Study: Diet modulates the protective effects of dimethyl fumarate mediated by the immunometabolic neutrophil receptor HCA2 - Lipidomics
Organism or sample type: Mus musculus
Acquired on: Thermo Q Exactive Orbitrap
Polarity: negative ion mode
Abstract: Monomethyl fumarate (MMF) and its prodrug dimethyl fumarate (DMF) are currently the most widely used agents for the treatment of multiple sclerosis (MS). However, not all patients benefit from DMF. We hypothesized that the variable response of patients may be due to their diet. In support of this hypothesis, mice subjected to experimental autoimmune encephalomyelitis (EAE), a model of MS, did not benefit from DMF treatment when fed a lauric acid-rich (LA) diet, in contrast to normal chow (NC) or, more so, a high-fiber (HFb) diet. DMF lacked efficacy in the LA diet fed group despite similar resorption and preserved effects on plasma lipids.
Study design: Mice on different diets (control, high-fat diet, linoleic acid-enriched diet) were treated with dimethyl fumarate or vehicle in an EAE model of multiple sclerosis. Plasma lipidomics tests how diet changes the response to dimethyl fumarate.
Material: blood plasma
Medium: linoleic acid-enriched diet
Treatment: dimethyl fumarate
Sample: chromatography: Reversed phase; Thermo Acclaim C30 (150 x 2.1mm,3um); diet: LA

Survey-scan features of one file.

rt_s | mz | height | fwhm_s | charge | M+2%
405 | 503.409 | 2.1e5 | 45 | - | -
405 | 883.535 | 1.8e5 | 19 | - | -
405 | 901.546 | 1.3e5 | 11 | 1 | 26
405 | 766.525 | 1.0e5 | 12 | - | -
405 | 1444.797 | 8.4e4 | 11 | 1 | 47
405 | 1509.717 | 6.1e4 | 9 | 1 | 60
405 | 990.549 | 5.7e4 | 9 | - | -
405 | 550.424 | 5.5e4 | 14 | 1 | -
405 | 1295.726 | 5.2e4 | 7 | 1 | -
405 | 1058.537 | 4.4e4 | 7 | - | -
405 | 529.426 | 4.1e4 | 37 | 1 | -
406 | 920.469 | 2.3e5 | 9 | 1 | -
406 | 1056.444 | 1.2e5 | 9 | 1 | -
406 | 1321.693 | 9.2e4 | 9 | 1 | 37
406 | 665.428 | 7.8e4 | 9 | - | -
408 | 852.481 | 3.1e5 | 12 | 1 | -
408 | 687.469 | 2.2e5 | 14 | 1 | -
408 | 988.456 | 1.7e5 | 9 | - | -
408 | 1124.433 | 8.3e4 | 9 | - | -
408 | 798.497 | 7.6e4 | 7 | - | -
411 | 730.509 | 3.6e5 | 10 | 1 | -
411 | 1183.693 | 7.6e4 | 12 | - | -
411 | 581.479 | 4.9e4 | 6 | - | -
412 | 991.485 | 9.2e5 | 12 | 1 | -
412 | 621.437 | 7.0e5 | 12 | 1 | -
412 | 1059.472 | 6.2e5 | 12 | 1 | 20
412 | 1127.458 | 4.4e5 | 12 | 1 | -
412 | 790.565 | 3.0e5 | 15 | 1 | -
412 | 1599.033 | 3.0e5 | 10 | - | -
412 | 772.514 | 2.9e5 | 19 | 1 | 10
412 | 1195.446 | 2.7e5 | 12 | 1 | -
412 | 913.469 | 2.3e5 | 10 | - | -
412 | 1263.432 | 2.0e5 | 12 | - | -
412 | 780.546 | 2.0e5 | 12 | - | -
412 | 1049.442 | 1.8e5 | 10 | - | -
412 | 777.494 | 1.8e5 | 12 | 1 | -
412 | 1073.487 | 1.6e5 | 10 | - | -
412 | 586.451 | 1.6e5 | 15 | - | -
412 | 733.555 | 1.4e5 | 16 | - | -
412 | 1533.835 | 1.3e5 | 10 | - | -
412 | 937.514 | 1.2e5 | 12 | - | -
412 | 1005.501 | 1.2e5 | 12 | - | -
412 | 868.512 | 1.1e5 | 10 | - | -
412 | 522.392 | 9.2e4 | 10 | - | -
412 | 797.527 | 6.7e4 | 9 | - | -
412 | 1007.459 | 6.3e4 | 10 | - | -
415 | 1394.070 | 5.9e5 | 10 | 1 | 33
415 | 1462.056 | 5.0e5 | 10 | 1 | -
415 | 762.507 | 3.7e5 | 13 | 1 | -
415 | 890.518 | 2.5e5 | 13 | - | -
415 | 736.522 | 2.4e5 | 22 | - | -
415 | 763.562 | 2.3e5 | 13 | - | -
415 | 660.462 | 1.9e5 | 10 | - | -
415 | 709.505 | 1.9e5 | 12 | - | -
415 | 958.504 | 1.8e5 | 12 | - | -
415 | 843.518 | 1.4e5 | 13 | 1 | -
415 | 981.456 | 1.2e5 | 12 | - | -
415 | 1026.487 | 1.0e5 | 12 | - | -
415 | 940.485 | 1.0e5 | 19 | - | -
415 | 1008.471 | 9.0e4 | 18 | - | -
415 | 917.479 | 7.0e4 | 12 | - | -
415 | 409.311 | 5.2e4 | 21 | - | -
418 | 1516.835 | 9.5e5 | 12 | 1 | 45
418 | 968.513 | 7.2e5 | 11 | 1 | -
418 | 1036.499 | 4.9e5 | 11 | 1 | -
418 | 732.527 | 4.7e5 | 13 | - | -
418 | 816.540 | 3.3e5 | 13 | 1 | -
418 | 1289.756 | 2.8e5 | 17 | - | -
418 | 1712.037 | 1.8e5 | 11 | - | -
418 | 818.499 | 1.0e5 | 21 | - | -
421 | 1191.769 | 5.7e5 | 14 | 1 | -
421 | 969.610 | 4.6e5 | 11 | - | -
421 | 926.460 | 3.1e5 | 14 | 1 | -
421 | 806.496 | 2.9e5 | 15 | 1 | -
421 | 652.456 | 2.8e5 | 14 | - | -
421 | 1104.488 | 2.7e5 | 14 | - | -
421 | 718.548 | 2.6e5 | 11 | - | -
421 | 994.447 | 2.1e5 | 14 | - | -
421 | 1621.072 | 1.4e5 | 11 | - | -
421 | 792.540 | 1.3e5 | 26 | 1 | -
421 | 776.552 | 8.2e4 | 16 | - | -
424 | 915.599 | 9.7e5 | 11 | 1 | 16
424 | 1506.752 | 6.9e5 | 11 | 1 | 36
424 | 790.485 | 6.4e5 | 17 | 1 | 14
424 | 966.548 | 4.5e5 | 14 | 1 | -
424 | 858.472 | 3.9e5 | 17 | 1 | -
424 | 1034.534 | 2.9e5 | 12 | - | -
424 | 1102.521 | 2.1e5 | 12 | - | -
424 | 768.481 | 2.0e5 | 12 | - | -
424 | 1305.695 | 1.9e5 | 9 | - | -
424 | 1189.756 | 1.8e5 | 17 | 1 | -
424 | 1062.435 | 1.2e5 | 14 | - | -
424 | 869.574 | 9.1e4 | 44 | - | -
424 | 790.528 | 9.0e4 | 24 | - | -
424 | 531.441 | 7.5e4 | 23 | - | -
424 | 505.426 | 5.7e4 | 24 | - | -
427 | 749.545 | 9.0e5 | 12 | - | -
427 | 689.524 | 3.3e5 | 12 | - | -
427 | 916.533 | 3.2e5 | 23 | 1 | -
427 | 838.540 | 3.1e5 | 12 | 1 | -
